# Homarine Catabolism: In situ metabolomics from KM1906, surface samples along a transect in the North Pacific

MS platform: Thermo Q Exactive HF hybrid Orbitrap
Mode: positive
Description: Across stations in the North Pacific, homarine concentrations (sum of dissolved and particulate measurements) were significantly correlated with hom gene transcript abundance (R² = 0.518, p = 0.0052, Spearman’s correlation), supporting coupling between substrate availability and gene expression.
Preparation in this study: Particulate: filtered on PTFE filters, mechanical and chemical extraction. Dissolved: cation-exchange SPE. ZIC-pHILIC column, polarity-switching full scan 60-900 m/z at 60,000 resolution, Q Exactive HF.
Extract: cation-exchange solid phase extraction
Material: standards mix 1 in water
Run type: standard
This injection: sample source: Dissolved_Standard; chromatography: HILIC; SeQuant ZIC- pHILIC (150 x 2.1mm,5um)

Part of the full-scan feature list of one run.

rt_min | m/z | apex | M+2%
11.32 | 135.117 | 2.9e4 | -
11.32 | 680.481 | 2.7e4 | -
11.34 | 88.040 | 1.2e5 | -
11.34 | 105.045 | 5.8e4 | -
11.34 | 218.061 | 4.8e4 | -
11.34 | 233.987 | 4.7e4 | -
11.34 | 250.051 | 4.6e4 | -
11.34 | 134.040 | 4.3e4 | -
11.34 | 213.149 | 4.3e4 | -
11.34 | 152.118 | 3.9e4 | -
11.34 | 154.086 | 3.5e4 | -
11.34 | 147.080 | 3.3e4 | -
11.34 | 198.149 | 3.1e4 | -
11.34 | 196.995 | 2.9e4 | -
11.35 | 237.106 | 6.4e4 | -
11.35 | 113.071 | 2.5e4 | -
11.37 | 150.014 | 8.3e4 | -
11.37 | 253.080 | 4.8e4 | -
11.37 | 234.186 | 4.5e4 | -
11.37 | 203.074 | 4.4e4 | -
11.37 | 379.075 | 4.1e4 | -
11.37 | 421.020 | 3.5e4 | -
11.38 | 234.035 | 1.0e5 | -
11.38 | 157.074 | 9.8e4 | -
11.38 | 115.123 | 8.6e4 | -
11.38 | 292.015 | 6.6e4 | -
11.38 | 269.211 | 3.5e4 | -
11.40 | 399.039 | 1.1e5 | -
11.40 | 345.887 | 5.7e4 | -
11.40 | 229.073 | 4.6e4 | -
11.40 | 121.102 | 3.4e4 | -
11.40 | 284.295 | 3.3e4 | -
11.40 | 405.047 | 3.3e4 | -
11.40 | 295.114 | 3.2e4 | -
11.40 | 109.065 | 3.0e4 | -
11.40 | 347.883 | 2.8e4 | -
11.41 | 60.058 | 1.0e5 | -
11.41 | 248.170 | 5.8e4 | -
11.41 | 230.140 | 4.4e4 | -
11.41 | 358.074 | 4.1e4 | -
